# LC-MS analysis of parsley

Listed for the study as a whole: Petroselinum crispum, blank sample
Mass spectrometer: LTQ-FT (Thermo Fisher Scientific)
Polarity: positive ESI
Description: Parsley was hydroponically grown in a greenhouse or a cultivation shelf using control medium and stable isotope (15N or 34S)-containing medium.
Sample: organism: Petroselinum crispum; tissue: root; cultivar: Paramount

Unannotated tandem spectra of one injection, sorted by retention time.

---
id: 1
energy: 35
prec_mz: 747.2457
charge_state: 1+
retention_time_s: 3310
mz: [271.0995, 313.1846, 349.1542, 367.2258, 433.1725, 567.3443, 585.3380, 599.3494, 600.4694, 702.6421, 710.3371, 711.3825, 728.2886, 729.4092]
intensity: [999, 17, 14, 15, 559, 20, 137, 48, 12, 11, 24, 10, 74, 28]

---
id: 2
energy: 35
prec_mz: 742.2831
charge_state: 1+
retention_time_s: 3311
mz: [450.2361, 451.3097, 494.3745, 577.5732, 578.3738, 579.3733, 595.3481, 596.3230, 597.3437, 614.2639, 615.2994, 632.2787, 633.3884, 650.3677, 651.4201, 668.2614, 669.4466, 707.3179, 708.3732, 724.7287, 725.3607, 726.2913]
intensity: [33, 29, 33, 96, 351, 330, 69, 356, 265, 53, 36, 45, 40, 61, 58, 61, 42, 557, 453, 102, 999, 891]

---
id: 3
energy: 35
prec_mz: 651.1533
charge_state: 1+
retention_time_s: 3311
mz: [271.1490, 313.2232, 403.2377, 433.1230, 444.5433, 445.3569, 475.1669, 501.2482, 519.1503, 565.2792, 606.9077, 632.5893, 633.4345]
intensity: [999, 20, 29, 53, 16, 47, 26, 11, 650, 64, 14, 14, 15]

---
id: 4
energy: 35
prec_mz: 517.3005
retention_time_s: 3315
mz: [321.2443, 339.2817, 356.2908, 371.4187, 388.3232, 450.4169, 468.4252, 485.3471, 499.3672, 500.3867]
intensity: [10, 24, 50, 47, 999, 19, 18, 24, 58, 138]

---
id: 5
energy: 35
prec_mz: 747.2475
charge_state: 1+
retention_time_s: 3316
mz: [271.0558, 349.1969, 367.2997, 433.0966, 567.3459, 585.3664, 599.4823, 711.4018, 728.4026, 729.4395]
intensity: [999, 13, 16, 612, 23, 144, 19, 12, 25, 20]

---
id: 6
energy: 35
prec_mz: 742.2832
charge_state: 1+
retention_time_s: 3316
mz: [274.0150, 339.2136, 399.3040, 417.3010, 449.1994, 492.2612, 577.3724, 578.3666, 595.3360, 596.4337, 613.2184, 614.3575, 631.3121, 632.2899, 649.3458, 650.5081, 667.3463, 688.4627, 706.3602, 707.3777, 724.3417, 725.3061]
intensity: [30, 20, 35, 49, 35, 29, 416, 183, 364, 140, 68, 22, 42, 22, 79, 21, 41, 20, 474, 279, 999, 490]

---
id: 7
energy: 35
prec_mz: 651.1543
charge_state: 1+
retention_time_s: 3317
mz: [271.0872, 403.2959, 433.1038, 475.1826, 501.2802, 519.1356, 565.0632, 632.3853, 633.2344]
intensity: [999, 31, 43, 27, 12, 684, 49, 15, 21]

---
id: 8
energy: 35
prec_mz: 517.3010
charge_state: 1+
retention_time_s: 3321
mz: [321.3438, 339.2458, 356.3763, 371.2787, 388.3465, 450.2983, 468.4502, 482.2689, 485.3668, 499.3171, 500.3937]
intensity: [16, 28, 44, 41, 999, 19, 17, 10, 20, 51, 144]

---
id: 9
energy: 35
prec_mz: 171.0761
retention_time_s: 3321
mz: [72.0042, 73.0210, 76.8864, 83.9711, 87.8734, 88.9785, 93.1263, 94.9411, 109.0417, 111.0545, 112.0739, 112.9095, 123.1128, 126.0771, 127.1181, 130.0106, 135.0826, 141.1146, 143.0284, 152.9923, 153.9543, 156.1571]
intensity: [50, 19, 11, 20, 11, 382, 10, 11, 83, 55, 37, 37, 13, 260, 16, 999, 44, 14, 206, 461, 115, 12]

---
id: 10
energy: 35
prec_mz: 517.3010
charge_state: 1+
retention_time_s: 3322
mz: [321.2307, 339.3116, 356.3167, 357.4113, 371.2539, 372.3591, 388.3745, 389.3514, 450.3365, 451.3741, 468.3416, 482.4374, 485.3495, 499.4108, 500.3715, 501.4783]
intensity: [12, 26, 45, 13, 41, 13, 999, 344, 15, 12, 22, 11, 22, 46, 156, 63]

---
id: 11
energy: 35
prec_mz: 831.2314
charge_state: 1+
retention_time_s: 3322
mz: [259.2005, 271.1551, 277.0389, 313.1318, 367.1550, 403.3040, 433.1818, 475.2845, 501.2454, 519.2581, 561.2682, 583.3659, 626.6624, 651.3997, 683.4386, 701.4601, 745.3284, 787.0491, 812.4628, 813.4006]
intensity: [15, 756, 19, 31, 14, 29, 83, 42, 31, 999, 26, 66, 11, 24, 25, 16, 36, 13, 45, 35]

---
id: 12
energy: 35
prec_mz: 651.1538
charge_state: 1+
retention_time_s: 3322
mz: [271.1047, 313.1982, 403.2419, 433.1896, 445.5256, 475.2429, 519.2006, 521.3506, 565.2515, 632.4785, 633.3565]
intensity: [999, 14, 22, 52, 15, 27, 602, 14, 59, 20, 20]

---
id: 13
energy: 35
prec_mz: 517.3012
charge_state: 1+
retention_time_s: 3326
mz: [321.2621, 339.3533, 356.4256, 371.3119, 388.3381, 450.3224, 468.4555, 482.3839, 485.4753, 499.4012, 500.3989]
intensity: [18, 17, 50, 34, 999, 24, 16, 10, 20, 54, 133]

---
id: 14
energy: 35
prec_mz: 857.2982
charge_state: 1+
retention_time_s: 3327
mz: [301.2000, 327.3115, 384.0367, 474.4962, 581.3248, 587.4630, 614.0432, 649.4777, 671.4512, 692.2495, 709.3983, 710.4122, 724.4330, 727.0967, 728.3323, 782.1790, 796.3105, 803.4398, 826.0390, 827.3679, 838.3368, 839.3122]
intensity: [118, 142, 99, 136, 107, 132, 135, 133, 120, 108, 236, 154, 112, 155, 628, 165, 146, 99, 121, 105, 256, 999]

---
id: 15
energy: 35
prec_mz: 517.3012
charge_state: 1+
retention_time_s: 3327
mz: [339.2451, 356.3179, 357.3211, 371.3061, 372.3208, 388.3573, 389.3243, 450.3775, 451.3292, 468.3936, 485.2925, 499.3945, 500.3825, 501.4904]
intensity: [25, 47, 17, 41, 17, 999, 378, 19, 18, 18, 28, 48, 168, 59]

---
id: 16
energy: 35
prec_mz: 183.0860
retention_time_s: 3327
mz: [69.0055, 98.9707, 110.9532, 129.0480, 141.8810, 146.9821, 164.9798]
intensity: [32, 23, 41, 114, 56, 600, 999]

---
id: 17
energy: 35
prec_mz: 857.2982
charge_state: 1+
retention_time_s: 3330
mz: [271.0875, 343.3299, 499.4243, 503.6509, 512.1594, 581.3051, 599.5855, 605.5475, 635.3502, 649.3305, 650.2145, 655.4422, 667.3755, 693.6448, 710.4962, 727.2984, 728.3489, 776.9246, 812.6294, 827.3426, 839.2364, 846.2721]
intensity: [158, 158, 146, 167, 212, 161, 304, 170, 332, 274, 253, 143, 493, 143, 728, 423, 642, 190, 250, 266, 999, 238]

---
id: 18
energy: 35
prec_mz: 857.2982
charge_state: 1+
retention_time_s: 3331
mz: [271.0483, 277.0351, 300.9012, 337.1136, 355.1348, 403.9472, 470.1780, 581.4626, 584.5469, 589.4151, 710.3839, 711.4637, 728.4243, 729.4138, 786.3022, 796.8149, 798.2111, 809.0223, 813.6375, 839.4443, 840.4761, 842.0173]
intensity: [274, 180, 176, 204, 219, 152, 169, 372, 219, 156, 472, 195, 698, 332, 377, 246, 259, 252, 235, 999, 854, 212]

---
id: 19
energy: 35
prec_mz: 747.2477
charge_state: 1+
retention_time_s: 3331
mz: [271.0784, 433.1627, 567.3171, 585.2982, 722.9820, 728.3380, 729.3472]
intensity: [999, 489, 11, 95, 12, 19, 28]

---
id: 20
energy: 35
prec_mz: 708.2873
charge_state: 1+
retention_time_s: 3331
mz: [239.1573, 272.2590, 339.2340, 341.3000, 349.2227, 367.2389, 384.1244, 401.3528, 434.8335, 435.4788, 452.2554, 535.4350, 561.2769, 563.4324, 579.3550, 581.3322, 633.3962, 646.4371, 664.4205, 689.4710, 690.3491, 691.3653]
intensity: [54, 31, 39, 102, 62, 83, 24, 999, 22, 32, 58, 67, 224, 25, 895, 142, 216, 30, 87, 23, 93, 27]

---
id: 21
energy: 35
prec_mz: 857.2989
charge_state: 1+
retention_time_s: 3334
mz: [325.1422, 455.3308, 477.2485, 550.2680, 581.1799, 649.5466, 652.4798, 695.3935, 709.3118, 710.2144, 727.2996, 728.3845, 778.5577, 784.5386, 796.5322, 797.5349, 812.6298, 813.3149, 827.3951, 838.2441, 839.4164, 840.2874]
intensity: [202, 219, 112, 122, 123, 123, 99, 122, 102, 96, 290, 296, 93, 93, 212, 107, 117, 117, 129, 114, 999, 149]

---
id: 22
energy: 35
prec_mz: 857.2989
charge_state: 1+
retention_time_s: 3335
mz: [271.1567, 337.2381, 503.5499, 519.2313, 550.3200, 567.2767, 581.4140, 582.2711, 599.4663, 667.2987, 677.5182, 683.3855, 710.5610, 711.5068, 725.1426, 728.3817, 803.5350, 809.7472, 810.6290, 827.3696, 839.4214, 840.5735]
intensity: [205, 452, 145, 321, 106, 105, 207, 106, 110, 109, 106, 106, 619, 210, 121, 692, 187, 183, 144, 112, 999, 558]

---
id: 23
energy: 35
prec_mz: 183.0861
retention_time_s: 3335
mz: [69.0340, 87.0432, 98.9223, 110.9412, 123.0757, 129.0133, 141.9865, 146.9723, 164.9813]
intensity: [37, 11, 32, 35, 12, 112, 49, 607, 999]

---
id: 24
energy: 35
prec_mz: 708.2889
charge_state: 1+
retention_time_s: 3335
mz: [239.1512, 264.1015, 272.2957, 339.2463, 341.2064, 349.3113, 357.3839, 367.1129, 401.3313, 433.2314, 435.3746, 452.3298, 535.3973, 561.2993, 579.4153, 581.3990, 633.4261, 646.4473, 663.8409, 664.5590, 689.8771, 690.5119]
intensity: [54, 21, 36, 43, 66, 64, 21, 83, 999, 47, 37, 79, 43, 175, 839, 151, 234, 31, 44, 62, 25, 95]

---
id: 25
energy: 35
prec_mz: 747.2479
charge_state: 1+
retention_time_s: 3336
mz: [271.0910, 272.0656, 368.0941, 433.1158, 434.1384, 585.3112, 586.3553, 729.1877, 730.3447]
intensity: [999, 372, 12, 507, 200, 68, 60, 14, 48]

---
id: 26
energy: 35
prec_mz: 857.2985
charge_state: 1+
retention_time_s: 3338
mz: [283.2265, 421.2281, 455.8013, 477.2397, 519.2771, 550.2310, 599.3425, 675.7693, 690.1191, 710.3976, 711.4915, 725.2632, 726.1476, 728.4464, 729.4872, 804.4071, 805.3214, 821.4805, 827.2203, 837.5098, 839.5120, 840.3882]
intensity: [145, 206, 181, 257, 123, 208, 282, 174, 137, 367, 136, 338, 198, 596, 296, 138, 139, 245, 144, 150, 999, 510]

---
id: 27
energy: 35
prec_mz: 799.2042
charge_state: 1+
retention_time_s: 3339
mz: [235.0801, 271.0187, 303.2737, 323.0838, 349.1819, 366.9973, 433.1379, 566.3848, 576.2176, 594.1757, 617.1404, 637.3224, 651.3456, 652.4543, 669.2289, 670.3907, 705.4216, 723.2882, 754.4080, 762.2847, 780.3914, 781.5047]
intensity: [229, 958, 78, 151, 90, 127, 319, 75, 159, 177, 178, 90, 746, 123, 741, 210, 92, 171, 257, 95, 999, 299]

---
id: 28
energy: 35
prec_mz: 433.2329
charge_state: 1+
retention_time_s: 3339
mz: [271.2290, 304.2430, 416.2989, 417.4041]
intensity: [16, 285, 999, 36]

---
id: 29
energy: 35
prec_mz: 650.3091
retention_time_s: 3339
mz: [217.1614, 271.2137, 406.8478, 463.3245, 466.8800, 474.4907, 486.3524, 503.2348, 521.4074, 576.8864, 577.5509, 585.2045, 604.0097, 605.6776, 612.8642, 617.5904, 619.2106, 625.8501, 631.6105, 632.3779, 633.1811, 635.1082]
intensity: [38, 25, 26, 34, 29, 27, 32, 57, 53, 50, 29, 44, 32, 65, 29, 26, 39, 29, 330, 999, 34, 63]

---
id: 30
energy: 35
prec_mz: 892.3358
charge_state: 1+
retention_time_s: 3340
mz: [352.3344, 385.0110, 412.2030, 566.4911, 569.0245, 589.4608, 714.1714, 716.1056, 717.7625, 724.2708, 736.5733, 744.4477, 762.3938, 796.3755, 816.4169, 837.6769, 846.2722, 856.0667, 873.4743, 874.3821, 878.4971, 883.4899]
intensity: [224, 231, 236, 409, 268, 198, 237, 497, 262, 201, 275, 350, 290, 306, 538, 695, 999, 515, 739, 434, 241, 527]

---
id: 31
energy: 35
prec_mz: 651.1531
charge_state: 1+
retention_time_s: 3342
mz: [271.1000, 313.2835, 403.2212, 433.1457, 475.1186, 501.2099, 519.2019, 565.1187, 607.2206, 632.2723, 633.3348]
intensity: [999, 12, 25, 52, 28, 18, 572, 41, 14, 197, 23]

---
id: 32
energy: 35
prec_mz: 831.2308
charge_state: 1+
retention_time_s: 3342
mz: [271.1387, 294.9819, 313.1604, 403.3386, 433.1874, 475.1224, 501.1739, 519.1737, 520.3094, 525.2307, 543.2841, 547.3843, 561.2890, 565.3549, 583.2759, 683.7900, 701.3187, 745.2685, 777.2119, 795.4598, 812.4362, 813.2851]
intensity: [999, 10, 33, 18, 59, 29, 25, 861, 19, 21, 21, 70, 12, 85, 123, 11, 30, 34, 37, 55, 62, 187]

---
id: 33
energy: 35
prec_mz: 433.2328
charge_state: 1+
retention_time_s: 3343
mz: [271.1913, 304.2327, 305.2867, 416.3238, 417.3505]
intensity: [11, 268, 11, 999, 38]

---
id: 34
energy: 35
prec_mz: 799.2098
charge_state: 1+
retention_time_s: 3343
mz: [235.0977, 259.2213, 271.1687, 303.2816, 323.1241, 433.2056, 566.3901, 576.2778, 577.2929, 594.2200, 595.3391, 617.2128, 637.2869, 651.4003, 652.4166, 669.2573, 670.4523, 723.2678, 754.3680, 762.4350, 780.3433, 781.4608]
intensity: [72, 59, 413, 58, 82, 160, 57, 151, 122, 194, 58, 85, 69, 814, 202, 615, 140, 124, 54, 74, 999, 292]

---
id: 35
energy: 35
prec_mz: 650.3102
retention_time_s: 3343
mz: [254.0769, 279.3457, 345.3012, 403.8761, 437.5317, 473.4493, 481.9515, 503.3340, 505.2108, 521.4255, 522.2858, 576.8828, 585.9086, 595.6401, 605.3126, 606.4247, 614.1367, 619.3165, 620.5425, 631.4100, 632.3563, 633.4902]
intensity: [38, 35, 75, 32, 27, 71, 46, 44, 36, 55, 37, 35, 45, 50, 50, 103, 33, 32, 46, 135, 999, 95]

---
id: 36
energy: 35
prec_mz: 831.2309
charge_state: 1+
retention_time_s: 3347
mz: [259.1691, 271.0448, 295.2020, 313.1714, 349.1404, 367.0933, 433.1528, 475.2506, 501.2576, 519.1873, 525.2879, 543.2372, 547.2700, 561.3569, 565.2206, 583.2052, 745.1940, 777.2381, 787.0925, 795.3047, 812.6592, 813.3638]
intensity: [18, 999, 16, 47, 15, 21, 61, 23, 28, 912, 18, 16, 63, 19, 103, 106, 47, 24, 14, 67, 58, 252]

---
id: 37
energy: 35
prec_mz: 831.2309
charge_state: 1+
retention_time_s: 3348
mz: [271.1011, 272.1672, 313.2189, 367.2257, 433.0402, 434.1962, 475.1410, 501.2263, 519.1694, 520.2332, 525.3201, 543.3798, 547.2255, 565.2006, 566.3571, 583.2293, 584.2205, 745.1765, 777.2885, 795.2510, 813.2364, 814.3511]
intensity: [999, 93, 32, 18, 65, 20, 24, 28, 885, 111, 16, 26, 51, 79, 15, 106, 30, 56, 20, 42, 220, 73]

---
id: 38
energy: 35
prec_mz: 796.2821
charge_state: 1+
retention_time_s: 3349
mz: [259.1883, 343.2994, 489.2756, 491.3675, 507.3614, 548.2974, 566.3417, 576.2492, 582.3894, 593.4872, 594.2375, 633.3025, 634.3658, 651.3172, 668.1479, 669.2883, 705.3715, 723.3962, 753.3624, 762.4030, 779.6992, 780.3871]
intensity: [83, 33, 40, 38, 30, 54, 77, 220, 41, 47, 179, 39, 48, 999, 113, 750, 55, 88, 28, 119, 124, 944]

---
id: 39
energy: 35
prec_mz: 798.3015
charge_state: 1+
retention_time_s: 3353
mz: [259.1928, 419.3345, 453.3038, 489.2632, 491.3355, 507.3521, 548.3818, 566.3329, 576.2519, 577.2435, 582.4781, 593.8051, 594.4597, 633.5494, 634.4098, 651.3361, 668.1852, 669.4163, 705.3821, 723.5019, 762.3742, 780.3040]
intensity: [68, 30, 28, 31, 28, 31, 50, 83, 151, 34, 34, 44, 176, 46, 54, 999, 49, 610, 56, 101, 109, 946]

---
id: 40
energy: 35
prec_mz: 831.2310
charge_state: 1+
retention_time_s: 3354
mz: [271.0772, 272.0625, 295.1456, 313.1618, 367.2747, 433.2217, 475.2080, 501.1562, 519.1524, 520.1169, 525.3094, 543.3042, 547.2103, 565.2547, 566.2730, 583.2666, 584.2731, 745.2071, 777.3046, 795.1694, 813.2808, 814.2083]
intensity: [999, 97, 18, 36, 24, 64, 37, 29, 854, 126, 20, 22, 40, 55, 19, 98, 29, 50, 22, 50, 224, 89]

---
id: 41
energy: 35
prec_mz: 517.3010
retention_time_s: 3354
mz: [321.2747, 339.4210, 356.2841, 371.3520, 388.3445, 450.3914, 468.4483, 482.4101, 485.4485, 499.3369, 500.4259]
intensity: [15, 25, 44, 39, 999, 16, 12, 14, 20, 73, 137]

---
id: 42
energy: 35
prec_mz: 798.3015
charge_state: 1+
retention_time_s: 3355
mz: [259.2479, 343.3354, 507.3112, 548.4080, 566.3541, 576.3052, 577.2734, 582.4354, 594.3276, 595.3501, 634.4293, 651.4092, 652.4979, 669.3376, 670.3486, 705.3904, 723.3063, 724.3527, 762.4050, 763.3644, 780.3386, 781.3792]
intensity: [85, 44, 43, 50, 90, 180, 73, 36, 217, 44, 52, 993, 225, 715, 225, 63, 124, 34, 136, 36, 999, 274]

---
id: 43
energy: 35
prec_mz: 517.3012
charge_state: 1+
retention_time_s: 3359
mz: [321.2513, 339.3193, 356.3081, 371.3397, 388.3282, 450.2686, 468.4352, 482.3710, 485.4036, 499.3419, 500.3699]
intensity: [12, 28, 41, 31, 999, 24, 16, 12, 21, 59, 135]

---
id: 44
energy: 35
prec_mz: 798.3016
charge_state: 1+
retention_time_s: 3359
mz: [259.1738, 275.2219, 343.2079, 453.3736, 472.2869, 489.2694, 491.3630, 507.3272, 548.2949, 566.3690, 576.2868, 577.2599, 582.4858, 594.3134, 633.5050, 634.3882, 651.3512, 669.2921, 705.3349, 723.3473, 762.4099, 780.3637]
intensity: [68, 29, 42, 21, 23, 50, 42, 42, 42, 81, 190, 36, 43, 180, 31, 48, 935, 658, 59, 100, 136, 999]

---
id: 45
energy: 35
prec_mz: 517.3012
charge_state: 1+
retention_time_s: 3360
mz: [321.2986, 339.3161, 356.2589, 357.3925, 371.3163, 372.4002, 388.3329, 389.4194, 450.4167, 451.3660, 468.3625, 469.4720, 482.4348, 485.4124, 499.3448, 500.4233, 501.4547]
intensity: [10, 26, 40, 27, 34, 21, 999, 461, 17, 16, 18, 12, 11, 20, 60, 174, 95]

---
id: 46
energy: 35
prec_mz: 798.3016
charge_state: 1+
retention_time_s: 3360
mz: [259.2100, 343.2936, 489.3854, 491.4076, 507.2908, 525.4146, 566.3654, 576.3078, 577.3547, 582.4263, 594.2751, 633.4623, 634.4257, 651.3384, 652.3762, 669.3633, 670.4246, 705.4838, 723.3281, 762.4206, 780.3577, 781.3575]
intensity: [70, 45, 36, 35, 50, 25, 91, 153, 49, 35, 171, 36, 47, 895, 188, 637, 87, 52, 135, 111, 999, 175]

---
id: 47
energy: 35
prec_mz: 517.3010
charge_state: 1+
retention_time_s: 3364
mz: [321.2773, 339.3149, 356.3494, 371.3141, 388.3607, 391.2467, 450.4506, 468.3323, 482.4125, 485.3503, 499.3615, 500.3460]
intensity: [11, 27, 42, 43, 999, 11, 22, 14, 11, 19, 64, 140]

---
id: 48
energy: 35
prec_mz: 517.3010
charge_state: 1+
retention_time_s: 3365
mz: [339.2737, 356.3105, 357.3756, 371.3848, 372.3840, 388.3841, 389.4578, 450.2987, 451.3710, 468.3497, 482.3323, 485.3619, 499.4103, 500.3696, 501.4367]
intensity: [23, 47, 15, 38, 17, 999, 298, 25, 14, 21, 12, 23, 50, 155, 53]

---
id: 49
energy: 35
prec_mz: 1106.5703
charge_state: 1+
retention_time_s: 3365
mz: [544.3668, 607.4714, 625.5310, 637.4615, 767.5536, 772.5859, 805.6619, 874.4930, 889.2788, 923.4485, 926.5853, 945.9822, 950.2380, 1018.0535, 1047.4741, 1048.8779, 1060.2512, 1060.8792, 1076.4004, 1087.7957]
intensity: [350, 442, 736, 638, 830, 568, 748, 419, 639, 867, 290, 471, 728, 216, 357, 305, 349, 755, 216, 999]

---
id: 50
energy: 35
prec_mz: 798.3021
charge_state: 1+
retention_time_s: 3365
mz: [259.2606, 343.2544, 472.2345, 489.3474, 507.3890, 548.3162, 566.3868, 576.2805, 577.3414, 594.2609, 595.2685, 633.4051, 634.3225, 651.3770, 652.3371, 669.3301, 670.3870, 705.3795, 723.3159, 762.3821, 780.3576, 781.4416]
intensity: [64, 40, 32, 38, 36, 31, 89, 160, 51, 178, 34, 46, 42, 900, 185, 636, 101, 66, 115, 125, 999, 163]

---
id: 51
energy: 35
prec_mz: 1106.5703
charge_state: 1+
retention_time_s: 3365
mz: [461.0481, 489.2293, 518.9501, 576.6096, 594.9449, 712.1335, 769.3804, 971.6501, 977.5333, 978.3860, 991.2557, 993.2916, 1039.6960, 1059.6628, 1077.6298, 1088.6715, 1089.4520]
intensity: [450, 313, 564, 264, 351, 196, 431, 560, 259, 647, 97, 438, 999, 478, 621, 401, 385]

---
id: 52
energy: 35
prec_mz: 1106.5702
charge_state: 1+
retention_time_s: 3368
mz: [744.2950, 750.3148, 781.9011, 920.6201, 944.7865, 945.4741, 961.6372, 1054.5613, 1059.8674, 1062.7802, 1076.5129, 1077.5973, 1088.6604]
intensity: [208, 303, 539, 450, 393, 283, 224, 533, 392, 119, 999, 132, 539]

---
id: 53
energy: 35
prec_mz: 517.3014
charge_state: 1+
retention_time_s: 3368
mz: [339.3644, 356.2556, 357.3175, 371.3642, 372.3804, 388.3483, 389.4617, 450.3420, 451.4603, 468.4853, 482.3773, 483.3769, 485.3946, 486.4158, 499.3706, 500.3984, 501.4007]
intensity: [26, 39, 15, 37, 15, 999, 488, 23, 22, 11, 14, 14, 24, 18, 56, 199, 79]

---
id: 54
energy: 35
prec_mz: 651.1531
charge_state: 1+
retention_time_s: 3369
mz: [271.1130, 313.1825, 357.0815, 403.2214, 433.1379, 475.1512, 501.0785, 503.2630, 519.1469, 521.2548, 565.1598, 632.2980, 633.3193]
intensity: [999, 14, 15, 24, 45, 25, 16, 19, 590, 32, 45, 78, 46]

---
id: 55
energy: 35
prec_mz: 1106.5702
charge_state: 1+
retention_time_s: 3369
mz: [442.3527, 628.9376, 646.9413, 683.6489, 698.6054, 709.2854, 721.3593, 832.6521, 897.4877, 927.4556, 969.0811, 974.7085, 976.9988, 1042.5608, 1071.7362, 1077.6069, 1088.8259]
intensity: [308, 158, 237, 233, 316, 276, 158, 149, 76, 184, 606, 296, 156, 960, 86, 227, 999]

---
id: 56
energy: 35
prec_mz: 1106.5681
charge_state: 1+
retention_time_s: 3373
mz: [385.2099, 570.1804, 749.2021, 772.6804, 799.3782, 817.1171, 884.5594, 930.2451, 941.5181, 944.9270, 1020.2471, 1030.3807, 1043.7717, 1062.8275, 1065.5790, 1076.7329, 1079.2118, 1088.5713, 1089.6173, 1092.7748]
intensity: [99, 85, 290, 271, 108, 307, 368, 346, 151, 130, 513, 153, 999, 296, 623, 413, 246, 295, 159, 265]

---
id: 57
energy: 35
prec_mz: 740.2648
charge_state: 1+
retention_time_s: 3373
mz: [308.1831, 341.2835, 401.2741, 414.8744, 432.4044, 433.3997, 465.1932, 490.2073, 508.3044, 539.5725, 557.4623, 562.3029, 565.2911, 575.2982, 593.3135, 611.3334, 619.3797, 647.2647, 664.8682, 665.4688, 704.2147, 722.3253]
intensity: [34, 149, 15, 19, 26, 92, 17, 23, 40, 14, 29, 14, 12, 79, 500, 501, 28, 52, 16, 84, 58, 999]

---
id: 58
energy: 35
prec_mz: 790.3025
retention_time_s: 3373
mz: [324.2160, 353.3557, 565.4386, 584.3798, 589.2900, 596.8310, 607.3175, 625.3249, 642.7190, 643.3351, 661.3959, 678.9945, 692.0212, 715.4845, 721.8654, 722.4691, 736.2359, 740.4206, 754.3157, 758.3061, 772.2932, 775.9035]
intensity: [14, 13, 13, 22, 32, 13, 62, 225, 29, 243, 92, 23, 17, 27, 20, 108, 18, 169, 456, 52, 999, 14]

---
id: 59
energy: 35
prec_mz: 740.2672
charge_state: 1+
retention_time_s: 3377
mz: [308.1777, 341.3367, 397.3039, 401.2512, 432.4862, 433.3351, 472.2795, 473.2260, 490.4461, 508.4924, 530.4475, 548.2944, 557.3093, 575.3318, 593.3083, 610.7745, 611.4296, 647.3058, 665.3726, 704.4558, 721.7143, 722.3463]
intensity: [70, 73, 35, 29, 60, 127, 37, 34, 44, 38, 30, 31, 212, 386, 498, 108, 360, 57, 125, 105, 114, 999]

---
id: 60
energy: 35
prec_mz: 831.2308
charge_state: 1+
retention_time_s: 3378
mz: [271.0670, 313.2369, 367.3204, 433.1159, 501.0580, 519.2261, 547.2892, 561.2168, 565.3273, 583.2993, 591.1997, 651.4327, 669.3283, 670.3640, 683.4449, 701.2568, 702.4263, 756.3028, 786.3488, 795.4321, 812.2816, 813.4270]
intensity: [999, 77, 38, 50, 45, 726, 31, 32, 58, 233, 27, 76, 64, 31, 38, 127, 95, 22, 23, 27, 92, 217]
